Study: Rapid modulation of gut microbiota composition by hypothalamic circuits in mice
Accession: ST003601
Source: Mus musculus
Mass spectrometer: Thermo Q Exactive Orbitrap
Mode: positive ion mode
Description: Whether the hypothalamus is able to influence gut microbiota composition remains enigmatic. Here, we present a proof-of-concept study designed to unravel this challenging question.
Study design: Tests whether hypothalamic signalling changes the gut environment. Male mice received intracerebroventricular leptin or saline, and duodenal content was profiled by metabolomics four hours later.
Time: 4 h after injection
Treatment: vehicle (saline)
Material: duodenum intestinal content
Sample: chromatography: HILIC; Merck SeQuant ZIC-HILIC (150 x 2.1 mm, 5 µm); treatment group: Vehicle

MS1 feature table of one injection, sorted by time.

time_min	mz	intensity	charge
5.61	472.2765	6.3e4	-
5.61	223.1440	5.6e4	-
5.61	126.0206	4.2e4	-
5.67	450.2847	4.6e5	1
5.67	498.3243	3.8e5	1
5.67	158.1176	2.9e5	-
5.67	83.0810	1.9e5	-
5.67	152.0706	1.3e5	-
5.67	402.3208	9.3e4	-
5.67	139.1118	8.9e4	-
5.67	484.3636	6.7e4	-
5.72	357.2129	5.2e5	1
5.72	271.0921	1.4e5	-
5.72	139.1229	7.2e4	-
5.72	196.1332	6.0e4	-
5.72	279.1701	5.0e4	-
5.78	132.1019	1.3e6	-
5.78	84.0574	6.1e5	-
5.78	83.0578	5.4e5	-
5.78	302.2322	3.1e5	1
5.78	458.3476	2.5e5	1
5.78	842.6256	1.5e5	1
5.78	181.1333	1.1e5	-
5.78	228.1592	9.1e4	-
5.78	130.1226	8.8e4	-
5.78	388.2682	6.6e4	-
5.78	134.0963	5.6e4	-
5.78	123.0916	5.4e4	-
5.78	169.1334	5.0e4	-
5.78	840.6088	3.6e4	-
5.78	141.0658	3.6e4	-
5.83	151.0614	1.3e6	-
5.83	176.1280	1.2e6	-
5.83	498.2882	8.8e5	1
5.83	190.0974	8.3e5	-
5.83	410.1046	7.8e5	1
5.83	206.0481	7.2e5	-
5.83	174.1488	6.1e5	-
5.83	384.2740	5.2e5	1
5.83	190.0498	4.5e5	1
5.83	60.0447	4.3e5	-
5.83	492.1861	3.8e5	1
5.83	264.1591	2.7e5	-
5.83	83.0803	2.4e5	-
5.83	83.0396	2.1e5	-
5.83	114.1277	2.1e5	-
5.83	152.1069	1.3e5	-
5.83	427.1313	9.1e4	-
5.83	210.0551	8.4e4	-
5.83	534.3609	6.7e4	-
5.83	463.2693	4.4e4	-
5.83	550.3512	4.3e4	-
5.83	214.1436	4.0e4	-
5.83	370.2584	3.8e4	-
5.88	116.1070	1.3e6	-
5.88	156.1383	4.5e5	-
5.88	88.1118	3.3e5	-
5.88	289.2200	1.6e5	-
5.88	771.3806	8.4e4	-
5.94	286.2737	6.6e5	-
5.94	124.0869	1.7e5	-
5.94	576.3304	4.5e4	-
5.94	312.2895	4.0e4	-
5.99	128.1069	1.4e6	-
5.99	593.3330	8.7e5	1
5.99	328.3206	7.5e5	1
5.99	158.1539	2.9e5	-
5.99	125.1073	2.1e5	-
5.99	198.0947	1.8e5	-
5.99	591.3165	9.8e4	-
5.99	575.3719	4.2e4	-
5.99	83.0454	3.5e4	-
6.05	654.3816	6.6e4	-
6.10	84.0574	7.4e5	-
6.10	408.3104	6.9e5	1
6.10	142.1226	6.3e5	-
6.10	200.1644	5.1e5	1
6.10	180.1018	3.1e5	-
6.10	149.1073	3.1e5	-
6.10	83.0399	2.8e5	-
6.10	373.2075	2.2e5	-
6.10	217.1335	2.0e5	-
6.10	106.0525	7.2e4	-
6.10	121.0648	6.0e4	-
6.10	95.0572	4.7e4	-
6.10	71.0856	4.6e4	-
6.16	151.0614	1.4e6	-
6.16	144.1383	1.2e6	1
6.16	118.0862	1.1e6	-
6.16	130.1590	1.1e6	-
6.16	282.2787	9.9e5	1
6.16	298.2738	5.7e5	1
6.16	104.0705	5.1e5	-
6.16	79.0291	4.2e5	-
6.16	72.0808	3.6e5	-
6.16	149.1488	3.0e5	-
6.16	67.0418	2.8e5	-
6.16	343.1973	2.4e5	-
6.16	316.3206	1.9e5	-
6.16	66.0340	1.6e5	-
